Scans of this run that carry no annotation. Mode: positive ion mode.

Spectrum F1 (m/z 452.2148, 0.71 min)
110.072 ... 41 / 120.081 ... 999 / 121.086 ... 83 / 127.085 ... 46 / 129.102 ... 92 / 133.060 ... 214 / 136.076 ... 33 / 139.038 ... 73 / 145.033 ... 47 / 145.096 ... 128 / 155.081 ... 113 / 173.092 ... 56 / 208.061 ... 38 / 221.127 ... 198 / 222.130 ... 36 / 231.115 ... 42 / 249.121 ... 40 / 263.103 ... 108 / 280.128 ... 161 / 302.149 ... 54 / 369.111 ... 49 / 374.242 ... 99

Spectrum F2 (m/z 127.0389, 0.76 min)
109.028 ... 149 / 127.039 ... 999

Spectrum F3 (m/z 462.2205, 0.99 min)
86.097 ... 61 / 116.072 ... 36 / 126.055 ... 65 / 132.102 ... 119 / 143.117 ... 35 / 156.111 ... 50 / 158.092 ... 65 / 175.119 ... 274 / 176.122 ... 39 / 188.069 ... 50 / 189.087 ... 194 / 189.124 ... 60 / 217.081 ... 107 / 228.134 ... 44 / 242.102 ... 48 / 246.143 ... 42 / 253.166 ... 41 / 260.114 ... 75 / 271.177 ... 96 / 288.203 ... 999 / 289.204 ... 169 / 462.220 ... 146

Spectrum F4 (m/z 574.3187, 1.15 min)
101.071 ... 196 / 143.117 ... 95 / 159.075 ... 129 / 176.103 ... 117 / 186.088 ... 84 / 189.088 ... 299 / 200.140 ... 74 / 217.082 ... 277 / 259.142 ... 121 / 272.163 ... 72 / 287.134 ... 999 / 288.130 ... 206 / 327.130 ... 83 / 341.182 ... 104 / 345.142 ... 240 / 358.208 ... 92 / 386.204 ... 349 / 387.206 ... 108 / 403.231 ... 148 / 430.228 ... 111 / 458.225 ... 80 / 485.271 ... 111

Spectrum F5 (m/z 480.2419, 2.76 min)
120.080 ... 999 / 121.082 ... 111 / 129.102 ... 109 / 152.070 ... 204 / 173.091 ... 190 / 176.106 ... 361 / 186.089 ... 84 / 186.122 ... 97 / 198.076 ... 350 / 215.101 ... 330 / 216.098 ... 142 / 221.126 ... 305 / 222.131 ... 74 / 231.111 ... 339 / 232.127 ... 261 / 240.132 ... 64 / 249.122 ... 147 / 270.144 ... 61 / 333.174 ... 91 / 345.153 ... 65 / 346.140 ... 128 / 364.151 ... 90

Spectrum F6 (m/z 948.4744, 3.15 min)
156.075 ... 50 / 226.115 ... 106 / 242.110 ... 58 / 255.141 ... 41 / 297.188 ... 21 / 325.182 ... 96 / 366.173 ... 29 / 383.198 ... 94 / 384.200 ... 22 / 453.239 ... 152 / 454.241 ... 38 / 467.217 ... 70 / 482.264 ... 54 / 552.306 ... 76 / 553.307 ... 21 / 566.284 ... 85 / 567.287 ... 25 / 694.337 ... 28 / 707.372 ... 119 / 708.374 ... 43 / 793.406 ... 38 / 948.473 ... 999

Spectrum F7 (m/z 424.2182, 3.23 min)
70.065 ... 26 / 103.053 ... 53 / 112.085 ... 33 / 115.085 ... 24 / 120.079 ... 999 / 121.082 ... 97 / 127.085 ... 38 / 129.099 ... 42 / 136.074 ... 27 / 155.078 ... 39 / 162.089 ... 46 / 169.105 ... 23 / 172.069 ... 26 / 207.110 ... 78 / 212.100 ... 39 / 229.152 ... 110 / 254.120 ... 33 / 286.170 ... 32 / 294.115 ... 25 / 328.168 ... 31 / 387.204 ... 27 / 415.198 ... 49

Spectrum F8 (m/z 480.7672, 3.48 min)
84.081 ... 43 / 86.096 ... 192 / 120.080 ... 226 / 128.105 ... 61 / 129.101 ... 353 / 141.101 ... 45 / 155.116 ... 87 / 159.075 ... 61 / 171.148 ... 43 / 173.127 ... 999 / 174.130 ... 106 / 183.111 ... 47 / 186.122 ... 262 / 187.070 ... 194 / 200.138 ... 244 / 201.121 ... 142 / 207.111 ... 67 / 258.142 ... 43 / 270.106 ... 115 / 288.116 ... 123 / 341.180 ... 42 / 374.236 ... 88

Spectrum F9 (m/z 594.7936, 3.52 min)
70.066 ... 36 / 86.096 ... 92 / 120.080 ... 647 / 121.083 ... 62 / 129.101 ... 34 / 169.132 ... 41 / 185.165 ... 30 / 197.127 ... 29 / 212.138 ... 37 / 233.163 ... 999 / 234.166 ... 152 / 237.132 ... 57 / 261.158 ... 754 / 262.160 ... 141 / 348.667 ... 32 / 351.212 ... 34 / 360.226 ... 51 / 366.175 ... 39 / 415.185 ... 430 / 415.687 ... 195 / 416.188 ... 49 / 464.720 ... 35

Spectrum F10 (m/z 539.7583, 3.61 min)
102.054 ... 98 / 120.080 ... 87 / 126.054 ... 215 / 144.064 ... 99 / 154.048 ... 182 / 171.075 ... 232 / 175.118 ... 179 / 189.085 ... 999 / 190.088 ... 90 / 199.070 ... 119 / 200.138 ... 70 / 217.080 ... 658 / 217.132 ... 159 / 245.127 ... 115 / 286.101 ... 205 / 288.201 ... 69 / 304.112 ... 125 / 323.685 ... 158 / 324.186 ... 70 / 359.169 ... 210 / 385.217 ... 77 / 402.243 ... 108

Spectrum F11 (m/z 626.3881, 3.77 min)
86.097 ... 125 / 133.061 ... 58 / 157.134 ... 55 / 169.134 ... 505 / 170.136 ... 57 / 185.129 ... 151 / 189.087 ... 103 / 197.129 ... 528 / 198.132 ... 72 / 217.082 ... 195 / 232.129 ... 155 / 242.150 ... 69 / 276.134 ... 120 / 277.119 ... 94 / 294.146 ... 65 / 298.213 ... 40 / 312.156 ... 77 / 329.182 ... 999 / 330.184 ... 180 / 442.267 ... 75 / 623.033 ... 131 / 626.388 ... 40

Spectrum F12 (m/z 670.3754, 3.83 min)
86.097 ... 483 / 120.080 ... 209 / 129.102 ... 167 / 147.075 ... 350 / 157.133 ... 421 / 169.133 ... 342 / 185.128 ... 999 / 197.127 ... 195 / 213.087 ... 271 / 288.203 ... 140 / 294.144 ... 185 / 467.273 ... 210 / 521.774 ... 984 / 522.276 ... 584 / 522.777 ... 190 / 576.279 ... 207 / 578.314 ... 158 / 622.027 ... 160 / 666.904 ... 524 / 667.403 ... 719 / 667.904 ... 359 / 668.409 ... 312

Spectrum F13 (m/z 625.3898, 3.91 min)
157.096 ... 128 / 185.091 ... 186 / 185.164 ... 63 / 213.159 ... 64 / 229.154 ... 396 / 230.156 ... 51 / 282.144 ... 29 / 282.180 ... 31 / 300.190 ... 35 / 326.206 ... 999 / 327.210 ... 193 / 328.212 ... 26 / 397.244 ... 28 / 413.239 ... 254 / 414.241 ... 59 / 475.991 ... 25 / 477.987 ... 39 / 540.004 ... 113 / 558.014 ... 41 / 622.026 ... 948 / 623.029 ... 231 / 625.387 ... 56

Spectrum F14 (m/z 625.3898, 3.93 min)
157.096 ... 132 / 185.091 ... 168 / 185.164 ... 69 / 186.094 ... 17 / 195.112 ... 23 / 213.159 ... 63 / 229.154 ... 416 / 230.156 ... 56 / 282.145 ... 25 / 282.180 ... 32 / 300.190 ... 38 / 326.206 ... 999 / 327.209 ... 188 / 328.212 ... 23 / 395.228 ... 19 / 397.244 ... 25 / 413.238 ... 244 / 414.241 ... 58 / 540.004 ... 25 / 622.026 ... 238 / 623.029 ... 61 / 625.390 ... 60

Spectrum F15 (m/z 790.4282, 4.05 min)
86.097 ... 54 / 136.076 ... 50 / 185.164 ... 130 / 199.105 ... 161 / 213.158 ... 265 / 217.135 ... 71 / 227.101 ... 524 / 239.100 ... 113 / 245.132 ... 72 / 275.102 ... 56 / 298.175 ... 51 / 326.241 ... 52 / 340.184 ... 76 / 350.136 ... 62 / 368.142 ... 53 / 390.163 ... 151 / 444.243 ... 291 / 465.195 ... 999 / 466.197 ... 206 / 578.280 ... 203 / 579.288 ... 62 / 790.429 ... 125

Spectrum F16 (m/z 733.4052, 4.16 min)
70.066 ... 33 / 86.096 ... 72 / 129.099 ... 30 / 185.163 ... 213 / 186.167 ... 31 / 199.105 ... 195 / 211.142 ... 46 / 213.157 ... 293 / 214.163 ... 35 / 227.099 ... 400 / 228.105 ... 60 / 293.110 ... 125 / 311.120 ... 79 / 326.242 ... 60 / 340.177 ... 30 / 390.161 ... 37 / 408.173 ... 999 / 409.177 ... 235 / 410.177 ... 40 / 521.256 ... 186 / 522.256 ... 40 / 733.404 ... 61

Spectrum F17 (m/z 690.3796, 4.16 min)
85.028 ... 121 / 127.038 ... 109 / 135.042 ... 999 / 137.022 ... 71 / 145.048 ... 276 / 151.037 ... 458 / 161.057 ... 75 / 163.057 ... 66 / 173.058 ... 427 / 185.058 ... 672 / 186.064 ... 81 / 187.073 ... 134 / 199.142 ... 92 / 203.068 ... 979 / 215.068 ... 201 / 233.078 ... 594 / 249.073 ... 92 / 293.078 ... 179 / 305.075 ... 171 / 323.088 ... 417 / 335.087 ... 559 / 353.099 ... 611

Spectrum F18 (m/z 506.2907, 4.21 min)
86.096 ... 497 / 120.079 ... 963 / 121.082 ... 80 / 136.072 ... 54 / 171.110 ... 89 / 177.100 ... 951 / 178.103 ... 101 / 199.178 ... 999 / 200.183 ... 113 / 205.094 ... 405 / 206.098 ... 51 / 223.105 ... 342 / 227.172 ... 462 / 228.175 ... 77 / 280.126 ... 178 / 284.193 ... 334 / 285.196 ... 74 / 290.109 ... 53 / 318.177 ... 56 / 393.208 ... 59 / 403.193 ... 74 / 403.265 ... 90

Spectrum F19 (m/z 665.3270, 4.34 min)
86.096 ... 85 / 120.079 ... 51 / 129.101 ... 55 / 136.075 ... 162 / 157.095 ... 114 / 159.089 ... 98 / 182.082 ... 48 / 185.091 ... 250 / 187.085 ... 37 / 191.080 ... 223 / 192.084 ... 30 / 219.131 ... 144 / 253.116 ... 49 / 298.174 ... 50 / 316.184 ... 999 / 317.187 ... 135 / 322.151 ... 174 / 323.156 ... 42 / 350.145 ... 95 / 502.261 ... 49 / 622.025 ... 89 / 631.332 ... 34

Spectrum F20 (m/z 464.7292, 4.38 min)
70.067 ... 68 / 84.082 ... 84 / 103.053 ... 40 / 120.080 ... 999 / 121.083 ... 115 / 129.102 ... 113 / 166.084 ... 148 / 181.130 ... 94 / 188.068 ... 40 / 198.122 ... 33 / 212.100 ... 52 / 217.134 ... 95 / 240.131 ... 57 / 241.133 ... 32 / 245.127 ... 68 / 257.158 ... 35 / 309.155 ... 35 / 327.161 ... 39 / 354.170 ... 42 / 355.154 ... 56 / 372.187 ... 144 / 452.212 ... 54

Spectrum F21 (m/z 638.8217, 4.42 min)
86.097 ... 111 / 120.080 ... 907 / 121.083 ... 85 / 133.060 ... 523 / 173.128 ... 752 / 199.106 ... 88 / 201.121 ... 141 / 221.128 ... 279 / 227.101 ... 176 / 249.123 ... 140 / 263.101 ... 154 / 280.127 ... 327 / 342.129 ... 999 / 343.131 ... 160 / 381.174 ... 89 / 413.202 ... 326 / 441.197 ... 789 / 442.200 ... 172 / 526.287 ... 103 / 554.282 ... 256 / 555.281 ... 94 / 625.317 ... 211

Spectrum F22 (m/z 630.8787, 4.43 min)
86.097 ... 188 / 120.081 ... 69 / 129.102 ... 244 / 136.075 ... 999 / 137.078 ... 79 / 187.144 ... 304 / 207.112 ... 191 / 215.139 ... 106 / 226.117 ... 72 / 235.107 ... 117 / 295.165 ... 325 / 296.169 ... 82 / 309.153 ... 86 / 327.165 ... 141 / 382.736 ... 110 / 391.743 ... 74 / 422.242 ... 73 / 440.248 ... 77 / 448.284 ... 78 / 456.317 ... 177 / 483.800 ... 106 / 568.344 ... 94

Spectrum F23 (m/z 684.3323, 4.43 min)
86.098 ... 121 / 120.080 ... 323 / 136.075 ... 65 / 155.116 ... 81 / 166.084 ... 185 / 183.113 ... 73 / 200.138 ... 999 / 201.140 ... 110 / 207.113 ... 116 / 223.108 ... 132 / 228.133 ... 601 / 229.132 ... 70 / 235.106 ... 167 / 274.118 ... 79 / 292.127 ... 59 / 310.139 ... 107 / 375.202 ... 218 / 376.201 ... 65 / 439.195 ... 64 / 457.208 ... 194 / 462.235 ... 70 / 684.330 ... 57

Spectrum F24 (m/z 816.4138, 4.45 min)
120.080 ... 263 / 155.080 ... 71 / 191.116 ... 89 / 201.122 ... 526 / 211.107 ... 78 / 229.117 ... 631 / 230.120 ... 83 / 242.113 ... 75 / 254.149 ... 73 / 282.144 ... 317 / 300.154 ... 999 / 301.157 ... 159 / 401.287 ... 137 / 419.227 ... 177 / 447.222 ... 195 / 593.307 ... 730 / 593.809 ... 464 / 594.310 ... 197 / 666.841 ... 209 / 667.343 ... 145 / 667.843 ... 70 / 816.413 ... 216

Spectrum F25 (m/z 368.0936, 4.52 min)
98.976 ... 76 / 116.986 ... 47 / 124.990 ... 46 / 134.999 ... 24 / 135.043 ... 999 / 136.047 ... 118 / 143.002 ... 52 / 158.997 ... 155 / 160.000 ... 21 / 161.012 ... 55 / 177.006 ... 98 / 185.011 ... 57 / 191.039 ... 32 / 195.016 ... 30 / 201.005 ... 50 / 203.022 ... 73 / 203.071 ... 25 / 219.016 ... 120 / 237.027 ... 110 / 243.018 ... 23 / 255.038 ... 27 / 363.057 ... 23

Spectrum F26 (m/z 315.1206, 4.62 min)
105.033 ... 25 / 145.028 ... 21 / 149.057 ... 71 / 243.063 ... 999 / 244.066 ... 119 / 245.068 ... 22 / 315.122 ... 426

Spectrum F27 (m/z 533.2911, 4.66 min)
70.067 ... 46 / 86.098 ... 64 / 120.081 ... 361 / 129.102 ... 56 / 141.101 ... 131 / 144.081 ... 96 / 162.091 ... 148 / 169.097 ... 157 / 185.127 ... 43 / 207.114 ... 999 / 208.117 ... 159 / 229.120 ... 46 / 235.107 ... 107 / 263.105 ... 67 / 282.181 ... 54 / 302.183 ... 51 / 305.162 ... 61 / 322.190 ... 44 / 331.654 ... 48 / 350.137 ... 309 / 456.295 ... 149 / 506.308 ... 88

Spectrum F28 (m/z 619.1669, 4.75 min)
135.044 ... 297 / 151.039 ... 173 / 173.060 ... 100 / 185.059 ... 125 / 203.070 ... 92 / 215.069 ... 56 / 233.080 ... 50 / 289.941 ... 68 / 323.090 ... 60 / 331.955 ... 97 / 335.093 ... 94 / 351.962 ... 65 / 353.106 ... 84 / 393.971 ... 189 / 413.979 ... 127 / 415.974 ... 146 / 455.987 ... 171 / 475.995 ... 212 / 477.989 ... 383 / 540.007 ... 999 / 541.006 ... 92 / 558.018 ... 357

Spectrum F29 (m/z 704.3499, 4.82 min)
70.065 ... 40 / 86.098 ... 172 / 120.081 ... 242 / 129.101 ... 79 / 135.044 ... 57 / 136.077 ... 61 / 157.097 ... 91 / 166.088 ... 57 / 173.129 ... 123 / 185.092 ... 209 / 199.143 ... 69 / 225.123 ... 249 / 243.134 ... 235 / 253.119 ... 193 / 298.214 ... 43 / 328.226 ... 48 / 332.160 ... 47 / 342.129 ... 73 / 350.172 ... 999 / 351.173 ... 157 / 356.219 ... 122 / 441.198 ... 66

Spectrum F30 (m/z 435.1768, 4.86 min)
86.096 ... 94 / 120.081 ... 81 / 131.049 ... 33 / 146.059 ... 75 / 184.076 ... 32 / 196.076 ... 240 / 197.078 ... 56 / 198.055 ... 84 / 212.070 ... 122 / 214.086 ... 258 / 216.067 ... 213 / 230.078 ... 74 / 231.088 ... 32 / 240.066 ... 999 / 241.068 ... 152 / 258.076 ... 488 / 259.080 ... 101 / 268.061 ... 448 / 269.064 ... 101 / 271.096 ... 45 / 276.087 ... 355 / 277.095 ... 60

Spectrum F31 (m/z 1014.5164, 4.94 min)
86.097 ... 75 / 199.181 ... 230 / 227.175 ... 131 / 235.110 ... 88 / 281.114 ... 92 / 300.139 ... 98 / 308.196 ... 70 / 368.149 ... 95 / 601.299 ... 247 / 602.305 ... 94 / 774.396 ... 61 / 830.950 ... 60 / 874.462 ... 119 / 874.962 ... 64 / 901.437 ... 272 / 901.936 ... 198 / 902.433 ... 178 / 902.935 ... 59 / 1005.511 ... 89 / 1006.011 ... 101 / 1006.510 ... 79 / 1014.516 ... 999

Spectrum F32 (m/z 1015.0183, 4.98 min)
86.098 ... 64 / 120.080 ... 69 / 199.178 ... 96 / 229.101 ... 87 / 247.112 ... 205 / 300.137 ... 486 / 301.137 ... 81 / 308.195 ... 76 / 385.231 ... 123 / 413.224 ... 184 / 601.299 ... 935 / 602.299 ... 231 / 714.390 ... 79 / 901.433 ... 181 / 901.941 ... 128 / 902.429 ... 133 / 938.992 ... 61 / 1001.012 ... 64 / 1005.509 ... 75 / 1013.409 ... 60 / 1013.513 ... 999 / 1015.020 ... 575

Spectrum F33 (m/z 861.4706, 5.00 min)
86.097 ... 109 / 167.081 ... 91 / 185.091 ... 157 / 223.106 ... 79 / 225.123 ... 245 / 243.134 ... 362 / 247.142 ... 55 / 256.167 ... 67 / 266.150 ... 308 / 284.161 ... 395 / 285.162 ... 61 / 322.177 ... 58 / 328.222 ... 154 / 356.218 ... 528 / 357.222 ... 90 / 403.235 ... 103 / 431.230 ... 163 / 506.260 ... 999 / 507.264 ... 293 / 522.291 ... 59 / 621.359 ... 103 / 622.365 ... 62

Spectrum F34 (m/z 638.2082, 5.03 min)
81.033 ... 11 / 109.029 ... 11 / 120.081 ... 11 / 127.039 ... 24 / 135.044 ... 999 / 136.047 ... 104 / 145.049 ... 30 / 157.064 ... 11 / 159.028 ... 12 / 173.060 ... 76 / 185.060 ... 17 / 187.075 ... 28 / 203.070 ... 316 / 204.072 ... 57 / 215.069 ... 48 / 231.051 ... 12 / 233.080 ... 142 / 234.085 ... 19 / 359.063 ... 10 / 367.099 ... 31 / 411.089 ... 93 / 599.175 ... 47

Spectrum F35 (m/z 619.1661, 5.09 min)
135.043 ... 32 / 269.935 ... 30 / 287.947 ... 26 / 289.943 ... 33 / 291.936 ... 26 / 331.952 ... 109 / 333.945 ... 27 / 351.961 ... 78 / 353.957 ... 40 / 373.963 ... 37 / 393.969 ... 160 / 395.964 ... 31 / 413.976 ... 120 / 415.970 ... 115 / 455.987 ... 153 / 457.981 ... 48 / 475.992 ... 218 / 477.990 ... 318 / 540.005 ... 999 / 541.006 ... 78 / 558.016 ... 292 / 602.015 ... 28

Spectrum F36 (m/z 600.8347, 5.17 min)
86.098 ... 31 / 120.081 ... 77 / 129.104 ... 28 / 159.091 ... 20 / 162.028 ... 43 / 207.112 ... 34 / 227.052 ... 39 / 233.094 ... 19 / 249.157 ... 17 / 279.036 ... 55 / 307.034 ... 18 / 321.055 ... 22 / 337.225 ... 23 / 365.219 ... 24 / 367.046 ... 35 / 367.098 ... 624 / 368.102 ... 88 / 593.324 ... 43 / 595.325 ... 19 / 598.156 ... 41 / 599.083 ... 29 / 599.172 ... 999

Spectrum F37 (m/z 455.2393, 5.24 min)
70.068 ... 62 / 86.096 ... 335 / 120.080 ... 999 / 121.082 ... 74 / 139.089 ... 48 / 157.096 ... 204 / 167.081 ... 260 / 168.079 ... 46 / 185.091 ... 164 / 197.129 ... 88 / 207.114 ... 72 / 215.139 ... 37 / 223.107 ... 110 / 225.122 ... 255 / 226.122 ... 42 / 243.131 ... 126 / 267.148 ... 35 / 286.156 ... 39 / 314.152 ... 169 / 332.164 ... 76 / 356.218 ... 42 / 451.237 ... 52

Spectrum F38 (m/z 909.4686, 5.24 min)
86.097 ... 76 / 120.080 ... 69 / 167.080 ... 55 / 185.092 ... 100 / 223.107 ... 57 / 225.122 ... 145 / 243.133 ... 218 / 295.143 ... 51 / 304.164 ... 41 / 314.149 ... 218 / 328.222 ... 97 / 332.160 ... 253 / 333.163 ... 48 / 356.217 ... 299 / 357.221 ... 62 / 370.176 ... 65 / 451.234 ... 116 / 479.228 ... 149 / 554.260 ... 999 / 555.263 ... 317 / 556.265 ... 60 / 669.359 ... 48

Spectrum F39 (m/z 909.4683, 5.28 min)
86.097 ... 100 / 120.082 ... 78 / 167.082 ... 78 / 185.090 ... 115 / 223.106 ... 146 / 225.122 ... 209 / 243.134 ... 262 / 295.143 ... 79 / 304.163 ... 59 / 314.148 ... 343 / 328.222 ... 101 / 332.160 ... 338 / 333.164 ... 102 / 356.215 ... 461 / 357.220 ... 59 / 451.232 ... 120 / 479.231 ... 206 / 554.258 ... 999 / 555.261 ... 327 / 556.278 ... 67 / 599.174 ... 300 / 600.174 ... 106

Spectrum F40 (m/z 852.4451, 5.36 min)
86.097 ... 73 / 120.079 ... 120 / 157.096 ... 51 / 167.081 ... 68 / 185.092 ... 187 / 207.110 ... 39 / 225.123 ... 178 / 235.106 ... 69 / 243.132 ... 221 / 244.137 ... 60 / 313.154 ... 253 / 314.153 ... 221 / 328.222 ... 52 / 332.159 ... 118 / 356.216 ... 149 / 357.221 ... 44 / 400.184 ... 44 / 479.234 ... 48 / 497.238 ... 999 / 498.239 ... 265 / 499.246 ... 49 / 669.370 ... 39

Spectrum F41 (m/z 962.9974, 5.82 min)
129.055 ... 244 / 135.114 ... 90 / 147.063 ... 254 / 423.363 ... 214 / 441.368 ... 116 / 481.077 ... 103 / 491.235 ... 274 / 491.740 ... 147 / 500.248 ... 248 / 500.749 ... 140 / 507.130 ... 999 / 508.133 ... 217 / 541.108 ... 97 / 645.297 ... 91 / 720.913 ... 118 / 733.805 ... 151 / 808.432 ... 125 / 808.942 ... 92 / 835.406 ... 87 / 853.421 ... 89 / 854.428 ... 95 / 889.968 ... 118

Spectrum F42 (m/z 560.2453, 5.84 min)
145.048 ... 67 / 145.102 ... 45 / 159.114 ... 41 / 175.147 ... 47 / 191.038 ... 50 / 193.084 ... 156 / 229.196 ... 64 / 237.028 ... 47 / 253.194 ... 104 / 263.061 ... 386 / 271.206 ... 108 / 279.036 ... 137 / 285.073 ... 70 / 323.079 ... 77 / 344.095 ... 60 / 353.091 ... 400 / 363.059 ... 106 / 381.069 ... 86 / 423.080 ... 143 / 441.091 ... 72 / 525.105 ... 72 / 560.245 ... 999

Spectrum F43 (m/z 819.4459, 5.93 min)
120.079 ... 47 / 129.100 ... 51 / 361.072 ... 204 / 819.446 ... 999

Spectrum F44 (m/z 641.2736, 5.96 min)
97.029 ... 47 / 127.038 ... 39 / 145.048 ... 44 / 200.041 ... 50 / 231.019 ... 42 / 263.058 ... 322 / 272.063 ... 52 / 279.034 ... 41 / 333.204 ... 58 / 335.221 ... 35 / 344.084 ... 999 / 345.084 ... 68 / 381.070 ... 53 / 398.196 ... 74 / 398.697 ... 33 / 425.115 ... 47 / 479.220 ... 249 / 479.722 ... 91 / 480.227 ... 39 / 488.731 ... 82 / 560.245 ... 80 / 641.270 ... 460

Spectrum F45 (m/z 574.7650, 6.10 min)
95.085 ... 117 / 127.037 ... 193 / 135.116 ... 78 / 147.115 ... 71 / 203.181 ... 82 / 205.193 ... 88 / 217.197 ... 75 / 229.194 ... 69 / 261.027 ... 135 / 279.036 ... 340 / 335.029 ... 112 / 425.094 ... 341 / 426.095 ... 101 / 481.083 ... 999 / 482.088 ... 186 / 483.086 ... 70 / 499.090 ... 89 / 541.106 ... 76 / 559.111 ... 69 / 563.257 ... 300 / 563.755 ... 272 / 564.262 ... 120

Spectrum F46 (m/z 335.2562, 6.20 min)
172.047 ... 53 / 185.064 ... 43 / 188.046 ... 370 / 203.069 ... 999 / 204.070 ... 124 / 216.042 ... 48 / 231.063 ... 296 / 232.067 ... 73

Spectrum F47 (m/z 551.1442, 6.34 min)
127.007 ... 102 / 135.042 ... 999 / 136.052 ... 72 / 161.060 ... 98 / 168.041 ... 96 / 173.058 ... 155 / 184.073 ... 108 / 197.013 ... 82 / 206.038 ... 92 / 215.043 ... 95 / 224.057 ... 99 / 233.062 ... 96 / 241.038 ... 66 / 267.052 ... 109 / 271.013 ... 65 / 277.039 ... 92 / 279.052 ... 151 / 307.044 ... 166 / 308.042 ... 66 / 313.075 ... 108 / 331.077 ... 76 / 457.085 ... 89

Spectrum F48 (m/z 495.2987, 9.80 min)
494.567 ... 409 / 495.298 ... 999 / 495.568 ... 85

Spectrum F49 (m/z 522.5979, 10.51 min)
184.072 ... 123 / 190.901 ... 95 / 365.105 ... 92 / 522.597 ... 999

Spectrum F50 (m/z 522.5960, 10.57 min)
184.072 ... 132 / 190.901 ... 108 / 522.596 ... 999

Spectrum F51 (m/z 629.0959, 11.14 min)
190.902 ... 43 / 409.265 ... 78 / 438.292 ... 47 / 621.412 ... 40 / 629.091 ... 999

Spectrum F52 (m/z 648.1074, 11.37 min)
264.271 ... 100 / 282.274 ... 38 / 365.106 ... 50 / 438.284 ... 44 / 505.332 ... 38 / 648.105 ... 999

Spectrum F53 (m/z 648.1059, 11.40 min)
99.080 ... 33 / 380.246 ... 37 / 409.267 ... 28 / 438.285 ... 59 / 467.306 ... 38 / 505.339 ... 30 / 563.375 ... 38 / 621.427 ... 35 / 648.104 ... 999

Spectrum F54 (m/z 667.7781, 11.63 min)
389.245 ... 49 / 417.253 ... 58 / 438.807 ... 48 / 467.312 ... 71 / 667.784 ... 999

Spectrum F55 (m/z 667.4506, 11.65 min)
351.219 ... 31 / 389.257 ... 45 / 409.264 ... 38 / 447.287 ... 48 / 452.271 ... 40 / 467.828 ... 33 / 475.281 ... 40 / 481.314 ... 37 / 510.322 ... 36 / 533.328 ... 60 / 632.083 ... 39 / 651.442 ... 38 / 667.449 ... 999

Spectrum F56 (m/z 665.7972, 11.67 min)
87.044 ... 606 / 117.093 ... 639 / 175.135 ... 739 / 200.121 ... 579 / 351.220 ... 999 / 371.236 ... 659 / 380.249 ... 606 / 409.763 ... 546 / 417.245 ... 666 / 423.267 ... 626 / 438.293 ... 686 / 447.293 ... 939 / 505.332 ... 992 / 563.376 ... 666 / 591.364 ... 513 / 621.415 ... 646 / 651.774 ... 693

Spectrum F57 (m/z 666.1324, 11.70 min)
389.252 ... 569 / 409.265 ... 635 / 417.252 ... 509 / 437.279 ... 582 / 447.285 ... 886 / 467.311 ... 933 / 475.282 ... 893 / 510.556 ... 695 / 533.331 ... 503 / 534.342 ... 556 / 621.419 ... 536 / 622.023 ... 780 / 651.768 ... 999 / 663.447 ... 556

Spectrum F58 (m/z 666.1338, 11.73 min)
87.045 ... 343 / 136.064 ... 426 / 380.244 ... 522 / 389.250 ... 468 / 409.269 ... 443 / 417.250 ... 393 / 423.255 ... 334 / 423.765 ... 339 / 438.292 ... 372 / 467.310 ... 999 / 505.339 ... 519 / 651.435 ... 497 / 651.776 ... 326 / 652.113 ... 364 / 662.248 ... 339 / 663.456 ... 351

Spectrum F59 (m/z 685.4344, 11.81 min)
609.394 ... 7 / 685.434 ... 999

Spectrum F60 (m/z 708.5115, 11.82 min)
383.154 ... 45 / 439.198 ... 119 / 495.268 ... 882 / 496.269 ... 268 / 551.327 ... 893 / 552.330 ... 366 / 553.344 ... 52 / 607.392 ... 999 / 608.390 ... 434 / 609.388 ... 79 / 663.451 ... 851 / 664.455 ... 357 / 665.451 ... 90 / 708.502 ... 59

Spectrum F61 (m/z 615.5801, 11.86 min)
615.479 ... 51 / 615.582 ... 999

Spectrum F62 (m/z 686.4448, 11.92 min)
417.241 ... 57 / 423.276 ... 46 / 438.276 ... 42 / 452.283 ... 47 / 475.283 ... 37 / 510.329 ... 59 / 597.387 ... 32 / 649.419 ... 35 / 670.781 ... 53 / 671.114 ... 41 / 671.446 ... 54 / 683.440 ... 31 / 686.448 ... 999

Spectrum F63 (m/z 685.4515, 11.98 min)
438.286 ... 999 / 467.309 ... 988 / 554.364 ... 805 / 559.523 ... 866 / 683.432 ... 999

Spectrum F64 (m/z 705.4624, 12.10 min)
423.268 ... 109 / 481.305 ... 131 / 539.348 ... 95 / 591.369 ... 95 / 690.460 ... 80 / 690.793 ... 108 / 705.461 ... 999

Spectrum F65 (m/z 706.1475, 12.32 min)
389.248 ... 48 / 438.289 ... 81 / 706.150 ... 999

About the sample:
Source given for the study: food metagenome
Mass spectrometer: maXis
Run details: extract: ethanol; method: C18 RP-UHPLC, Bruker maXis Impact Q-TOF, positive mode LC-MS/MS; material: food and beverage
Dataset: Global Foodomics dataset 3500
Accession: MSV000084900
